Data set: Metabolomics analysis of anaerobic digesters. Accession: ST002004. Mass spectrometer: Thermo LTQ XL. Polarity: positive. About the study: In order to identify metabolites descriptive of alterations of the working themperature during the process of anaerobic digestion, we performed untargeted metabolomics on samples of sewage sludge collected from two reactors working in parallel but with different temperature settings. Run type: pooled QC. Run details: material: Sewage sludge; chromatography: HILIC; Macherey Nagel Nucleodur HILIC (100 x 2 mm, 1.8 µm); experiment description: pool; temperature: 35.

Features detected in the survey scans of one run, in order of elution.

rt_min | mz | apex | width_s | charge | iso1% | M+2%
14.69 | 297.991 | 4.0e5 | 60 | - | - | -
14.69 | 217.049 | 6.0e4 | 69 | - | - | -
14.69 | 377.007 | 5.7e4 | 47 | - | - | -
14.69 | 202.027 | 2.7e4 | 33 | - | - | -
14.69 | 320.523 | 1.7e4 | 6 | - | - | -
14.69 | 192.052 | 1.6e4 | 12 | - | - | -
14.69 | 290.512 | 1.0e4 | 10 | - | - | -
14.69 | 194.704 | 9.0e3 | 47 | - | - | -
14.71 | 165.109 | 2.8e5 | 7 | 1 | 6 | 4
14.71 | 320.978 | 1.6e4 | 19 | - | - | -
14.71 | 177.007 | 1.4e4 | 24 | - | - | -
14.72 | 241.528 | 2.6e4 | 25 | - | - | -
14.72 | 256.951 | 2.5e4 | 28 | - | - | -
14.72 | 277.478 | 2.1e4 | 18 | - | - | -
14.72 | 164.121 | 1.4e4 | 10 | - | - | -
14.72 | 391.284 | 1.3e4 | 45 | - | - | -
14.72 | 398.989 | 1.0e4 | 14 | - | - | -
14.74 | 414.953 | 6.5e4 | 58 | - | - | -
14.74 | 358.012 | 3.2e4 | 44 | - | - | -
14.74 | 240.015 | 2.5e4 | 25 | - | - | -
14.74 | 159.015 | 1.8e4 | 12 | - | - | -
14.74 | 143.994 | 1.6e4 | 23 | - | - | -
14.74 | 228.494 | 1.5e4 | 10 | - | - | -
14.74 | 201.020 | 1.5e4 | 23 | - | - | -
14.74 | 168.123 | 8.9e3 | 6 | - | - | -
14.75 | 159.999 | 1.6e4 | 18 | - | - | -
14.75 | 200.036 | 9.2e3 | 4 | - | - | -
14.77 | 198.950 | 2.6e4 | 13 | - | - | -
14.77 | 158.984 | 2.4e4 | 16 | - | - | -
14.78 | 158.012 | 4.1e5 | 13 | - | - | -
14.78 | 201.026 | 3.1e5 | 57 | - | - | -
14.78 | 200.027 | 4.7e4 | 19 | - | - | -
14.78 | 219.037 | 3.8e4 | 48 | - | - | -
14.78 | 158.986 | 3.1e4 | 6 | - | - | -
14.78 | 200.042 | 2.2e4 | 35 | - | - | -
14.78 | 164.124 | 1.1e4 | 17 | - | - | -
14.78 | 268.102 | 1.0e4 | 8 | - | - | -
14.78 | 140.004 | 1.0e4 | 10 | - | - | -
14.80 | 298.994 | 3.0e4 | 32 | - | - | -
14.80 | 183.047 | 2.8e4 | 25 | - | - | -
14.80 | 288.118 | 1.2e4 | 14 | - | - | -
14.80 | 200.105 | 1.2e4 | 62 | - | - | -
14.80 | 232.929 | 1.0e4 | 14 | - | - | -
14.80 | 355.945 | 1.0e4 | 12 | - | - | -
14.80 | 131.162 | 9.7e3 | 6 | - | - | -
14.80 | 260.957 | 9.2e3 | 13 | - | - | -
14.81 | 104.992 | 3.3e4 | 9 | - | - | -
14.81 | 153.090 | 1.3e4 | 36 | - | - | -
14.81 | 158.002 | 9.2e3 | 15 | - | - | -
14.83 | 260.044 | 1.9e5 | 63 | - | - | -
14.83 | 220.021 | 4.0e4 | 48 | - | - | -
14.83 | 237.978 | 3.3e4 | 21 | - | - | -
14.83 | 572.942 | 2.3e4 | 14 | - | - | -
14.83 | 274.274 | 1.5e4 | 9 | - | - | -
14.83 | 611.355 | 1.4e4 | 13 | - | - | -
14.84 | 200.018 | 5.9e4 | 12 | - | - | -
14.84 | 198.950 | 3.0e4 | 11 | - | - | -
14.84 | 286.120 | 2.3e4 | 12 | - | - | -
14.84 | 164.171 | 1.6e4 | 154 | - | - | -
14.85 | 98.975 | 6.2e4 | 7 | - | - | -
14.85 | 307.488 | 2.2e4 | 35 | - | - | -
14.85 | 330.897 | 1.6e4 | 12 | - | - | -
14.85 | 197.955 | 1.6e4 | 27 | - | - | -
14.85 | 325.073 | 1.4e4 | 13 | - | - | -
14.85 | 165.115 | 1.3e4 | 43 | - | - | -
14.85 | 162.989 | 1.2e4 | 19 | - | - | -
14.85 | 339.971 | 1.1e4 | 29 | - | - | -
14.85 | 218.974 | 1.0e4 | 5 | - | - | -
14.87 | 98.975 | 4.3e4 | 6 | - | - | -
14.87 | 356.472 | 2.0e4 | 6 | - | - | -
14.87 | 199.001 | 1.2e4 | 14 | - | - | -
14.87 | 98.966 | 7.9e3 | 6 | - | - | -
14.88 | 354.941 | 1.1e5 | 83 | - | - | -
14.88 | 287.116 | 7.1e4 | 9 | - | - | -
14.88 | 200.026 | 5.8e4 | 28 | - | - | -
14.88 | 317.989 | 3.4e4 | 27 | - | - | -
14.88 | 90.526 | 2.3e4 | 17 | - | - | -
14.88 | 66.149 | 1.2e4 | 127 | - | - | -
14.88 | 255.942 | 1.1e4 | 13 | - | - | -
14.90 | 81.988 | 6.9e4 | 11 | - | - | -
14.90 | 241.049 | 6.3e4 | 64 | - | - | -
14.90 | 146.094 | 3.0e4 | 7 | - | - | -
14.90 | 164.118 | 2.3e4 | 5 | - | - | -
14.90 | 200.010 | 1.8e4 | 11 | - | - | -
14.90 | 496.956 | 1.8e4 | 13 | - | - | -
14.90 | 107.031 | 1.7e4 | 9 | - | - | -
14.90 | 164.120 | 1.7e4 | 16 | - | - | -
14.90 | 200.034 | 1.6e4 | 5 | - | - | -
14.90 | 262.042 | 1.1e4 | 13 | - | - | -
14.91 | 208.558 | 1.9e4 | 18 | - | - | -
14.91 | 320.979 | 1.8e4 | 18 | - | - | -
14.91 | 168.123 | 1.2e4 | 13 | - | - | -
14.91 | 222.026 | 1.0e4 | 16 | - | - | -
14.93 | 105.042 | 2.5e4 | 10 | - | - | -
14.93 | 98.000 | 9.3e3 | 12 | - | - | -
14.94 | 114.091 | 1.9e4 | 28 | - | - | -
14.96 | 212.087 | 1.0e4 | 17 | - | - | -
14.96 | 157.997 | 9.3e3 | 5 | - | - | -
14.96 | 181.024 | 8.1e3 | 10 | - | - | -
14.97 | 182.031 | 3.5e4 | 67 | - | - | -
14.97 | 257.967 | 1.8e4 | 36 | - | - | -
14.97 | 96.921 | 1.5e4 | 12 | - | - | -
14.99 | 98.975 | 3.8e4 | 7 | - | - | -
14.99 | 147.112 | 2.5e4 | 20 | - | - | -
14.99 | 166.113 | 1.3e4 | 38 | - | - | -
14.99 | 243.287 | 1.2e4 | 25 | - | - | -
15.00 | 411.321 | 1.1e4 | 24 | - | - | -
15.00 | 391.225 | 9.7e3 | 9 | - | - | -
15.00 | 164.094 | 8.6e3 | 5 | - | - | -
15.02 | 164.106 | 6.4e4 | 5 | - | - | -
15.02 | 82.026 | 1.5e4 | 52 | - | - | -
15.02 | 239.106 | 1.0e4 | 29 | - | - | -
15.02 | 568.331 | 1.0e4 | 13 | - | - | -
15.03 | 287.116 | 6.6e4 | 5 | - | - | -
15.03 | 117.113 | 2.6e4 | 13 | - | - | -
15.03 | 204.141 | 1.8e4 | 41 | - | - | -
15.03 | 193.143 | 1.1e4 | 17 | - | - | -
15.03 | 296.927 | 9.7e3 | 7 | - | - | -
15.05 | 123.091 | 3.4e5 | 5 | - | - | -
15.05 | 165.109 | 2.4e5 | 6 | - | - | -
15.06 | 200.018 | 5.4e4 | 26 | - | - | -
15.06 | 158.985 | 2.2e4 | 23 | - | - | -
15.06 | 124.087 | 1.5e4 | 8 | - | - | -
15.06 | 98.965 | 1.1e4 | 8 | - | - | -
15.06 | 256.944 | 1.1e4 | 7 | - | - | -
15.09 | 158.984 | 2.9e4 | 7 | - | - | -
15.09 | 301.984 | 1.5e4 | 51 | - | - | -
15.09 | 306.264 | 1.4e4 | 18 | - | - | -
15.09 | 256.954 | 1.0e4 | 8 | - | - | -
15.09 | 204.995 | 9.7e3 | 23 | - | - | -
15.11 | 268.103 | 1.2e4 | 14 | - | - | -
15.11 | 326.066 | 1.1e4 | 25 | - | - | -
15.11 | 221.022 | 1.1e4 | 19 | - | - | -
15.11 | 365.969 | 1.0e4 | 5 | - | - | -
15.12 | 287.116 | 5.9e4 | 4 | - | - | -
15.12 | 479.276 | 3.6e4 | 123 | - | - | -
15.12 | 98.975 | 3.3e4 | 7 | - | - | -
15.12 | 325.072 | 1.6e4 | 33 | - | - | -
15.12 | 181.981 | 1.2e4 | 23 | - | - | -
15.12 | 257.976 | 8.1e3 | 4 | - | - | -
15.14 | 77.071 | 2.5e4 | 19 | - | - | -
15.14 | 175.118 | 1.6e4 | 13 | - | - | -
15.14 | 455.347 | 1.3e4 | 22 | - | - | -
15.14 | 185.046 | 1.1e4 | 18 | - | - | -
15.14 | 303.068 | 9.5e3 | 8 | - | - | -
15.14 | 512.931 | 9.4e3 | 4 | - | - | -
15.14 | 391.224 | 8.2e3 | 5 | - | - | -
15.15 | 287.116 | 6.2e4 | 5 | - | - | -
15.15 | 81.520 | 2.4e4 | 10 | - | - | -
15.15 | 242.087 | 1.9e4 | 28 | - | - | -
15.15 | 102.033 | 1.4e4 | 24 | - | - | -
15.16 | 256.947 | 2.2e4 | 10 | - | - | -
15.16 | 590.424 | 8.9e3 | 7 | - | - | -
15.18 | 356.940 | 1.1e4 | 12 | - | - | -
15.18 | 199.941 | 1.1e4 | 84 | - | - | -
15.19 | 202.019 | 2.3e4 | 54 | - | - | -
15.19 | 139.991 | 1.5e4 | 59 | - | - | -
15.19 | 157.997 | 1.2e4 | 7 | - | - | -
15.21 | 165.109 | 2.7e5 | 6 | - | - | -
15.21 | 213.934 | 1.7e4 | 12 | - | - | -
15.21 | 261.047 | 1.7e4 | 36 | - | - | -
15.21 | 66.149 | 1.1e4 | 34 | - | - | -
15.21 | 197.960 | 8.2e3 | 7 | - | - | -
15.22 | 474.974 | 3.3e4 | 21 | - | - | -
15.22 | 143.994 | 2.1e4 | 8 | - | - | -
15.24 | 200.019 | 4.5e4 | 19 | - | - | -
15.24 | 241.528 | 2.5e4 | 13 | - | - | -
15.25 | 165.109 | 2.5e5 | 12 | - | - | -
15.25 | 200.027 | 5.6e4 | 18 | - | - | -
15.25 | 198.950 | 2.3e4 | 39 | - | - | -
15.25 | 60.045 | 1.6e4 | 8 | - | - | -
15.25 | 124.087 | 1.3e4 | 4 | - | - | -
15.25 | 330.897 | 1.2e4 | 14 | - | - | -
15.25 | 480.280 | 1.1e4 | 34 | - | - | -
15.25 | 59.073 | 1.0e4 | 71 | - | - | -
15.25 | 232.929 | 1.0e4 | 18 | - | - | -
15.25 | 436.255 | 8.7e3 | 5 | - | - | -
15.27 | 164.140 | 1.3e4 | 25 | - | - | -
15.28 | 200.031 | 2.0e4 | 9 | - | - | -
15.28 | 96.921 | 1.5e4 | 12 | - | - | -
15.28 | 98.000 | 8.4e3 | 6 | - | - | -
15.28 | 200.063 | 8.2e3 | 16 | - | - | -
15.30 | 166.114 | 1.5e4 | 40 | - | - | -
15.30 | 153.090 | 1.3e4 | 57 | - | - | -
15.31 | 436.945 | 1.4e4 | 20 | - | - | -
15.31 | 201.020 | 1.2e4 | 12 | - | - | -
15.31 | 262.041 | 1.1e4 | 11 | - | - | -
15.31 | 317.005 | 8.9e3 | 6 | - | - | -
15.31 | 260.957 | 8.5e3 | 8 | - | - | -
15.33 | 455.347 | 1.4e4 | 57 | - | - | -
15.33 | 167.110 | 1.0e4 | 10 | - | - | -
15.33 | 212.087 | 8.4e3 | 7 | - | - | -
15.34 | 61.047 | 1.6e4 | 8 | - | - | -
15.34 | 274.274 | 1.3e4 | 35 | - | - | -
15.36 | 98.975 | 3.6e4 | 19 | - | - | -
15.36 | 223.010 | 2.1e4 | 6 | - | - | -
15.36 | 306.264 | 1.2e4 | 12 | - | - | -
15.36 | 222.026 | 1.1e4 | 22 | - | - | -
15.36 | 157.999 | 1.0e4 | 6 | - | - | -
15.36 | 199.001 | 1.0e4 | 7 | - | - | -
